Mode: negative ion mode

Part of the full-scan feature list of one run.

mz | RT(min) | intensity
597.582 | 18.04 | 2.4e1
490.669 | 18.04 | 2.1e1
756.540 | 18.06 | 3.4e1
217.828 | 18.06 | 3.2e1
144.897 | 18.06 | 3.0e1
705.509 | 18.06 | 2.2e1
540.651 | 18.06 | 2.2e1
259.822 | 18.06 | 2.1e1
780.479 | 18.06 | 1.8e1
361.719 | 18.08 | 4.7e1
713.563 | 18.08 | 3.9e1
359.718 | 18.08 | 3.7e1
184.891 | 18.08 | 3.3e1
452.705 | 18.08 | 3.0e1
375.746 | 18.08 | 2.6e1
500.776 | 18.08 | 2.6e1
188.887 | 18.08 | 2.3e1
334.759 | 18.08 | 2.0e1
901.409 | 18.08 | 2.0e1
251.816 | 18.08 | 1.8e1
303.786 | 18.09 | 4.6e1
377.748 | 18.09 | 4.1e1
360.717 | 18.09 | 3.9e1
299.787 | 18.09 | 3.1e1
753.522 | 18.09 | 2.9e1
357.714 | 18.09 | 2.9e1
679.591 | 18.09 | 2.5e1
143.899 | 18.09 | 2.4e1
657.526 | 18.09 | 1.8e1
305.791 | 18.11 | 7.2e1
302.789 | 18.11 | 7.2e1
306.787 | 18.11 | 7.0e1
301.790 | 18.11 | 5.1e1
667.543 | 18.11 | 3.6e1
399.713 | 18.11 | 1.8e1
156.894 | 18.13 | 7.4e1
308.788 | 18.13 | 6.3e1
356.715 | 18.13 | 2.3e1
668.507 | 18.13 | 2.2e1
214.830 | 18.13 | 2.2e1
307.788 | 18.14 | 5.7e1
310.787 | 18.14 | 3.8e1
249.813 | 18.14 | 2.2e1
303.792 | 18.16 | 5.0e1
357.721 | 18.18 | 2.7e1
903.377 | 18.18 | 2.0e1
235.925 | 18.18 | 1.9e1
218.827 | 18.21 | 2.0e1
304.788 | 18.25 | 8.1e1
158.893 | 18.25 | 6.0e1
214.825 | 18.25 | 1.7e1
517.637 | 18.28 | 2.0e1
248.940 | 18.30 | 4.5e1
299.794 | 18.30 | 2.5e1
669.566 | 18.30 | 2.1e1
302.787 | 18.33 | 5.4e1
568.663 | 18.33 | 2.4e1
137.006 | 18.33 | 1.8e1
247.942 | 18.35 | 2.0e1
307.790 | 18.37 | 4.2e1
308.782 | 18.37 | 4.1e1
305.784 | 18.40 | 4.4e1
300.790 | 18.40 | 3.0e1
361.722 | 18.40 | 2.7e1
143.899 | 18.40 | 1.8e1
246.937 | 18.42 | 4.5e1
362.715 | 18.47 | 2.2e1
164.894 | 18.48 | 5.2e1
308.789 | 18.48 | 3.1e1
450.693 | 18.48 | 3.0e1
424.739 | 18.48 | 1.8e1
246.940 | 18.50 | 4.1e1
299.793 | 18.52 | 2.1e1
300.787 | 18.54 | 2.0e1
250.944 | 18.55 | 4.5e1
307.785 | 18.55 | 3.4e1
301.792 | 18.57 | 2.9e1
144.900 | 18.62 | 2.3e1
248.942 | 18.64 | 4.8e1
246.936 | 18.64 | 3.8e1
146.901 | 18.67 | 2.2e1
143.896 | 18.67 | 1.9e1
352.857 | 18.71 | 2.0e1
247.940 | 18.74 | 2.0e1
140.902 | 18.81 | 1.7e1
247.936 | 18.82 | 2.1e1
300.792 | 18.86 | 2.5e1
303.789 | 18.93 | 3.0e1
246.939 | 18.96 | 3.8e1
306.791 | 18.96 | 3.3e1
146.898 | 18.96 | 2.1e1
158.893 | 19.10 | 4.0e1
307.785 | 19.10 | 1.9e1
143.899 | 19.10 | 1.7e1
137.008 | 19.15 | 2.5e1
305.792 | 19.20 | 3.6e1
146.897 | 19.22 | 2.4e1
247.942 | 19.25 | 1.9e1
307.789 | 19.30 | 2.8e1
301.791 | 19.30 | 2.0e1
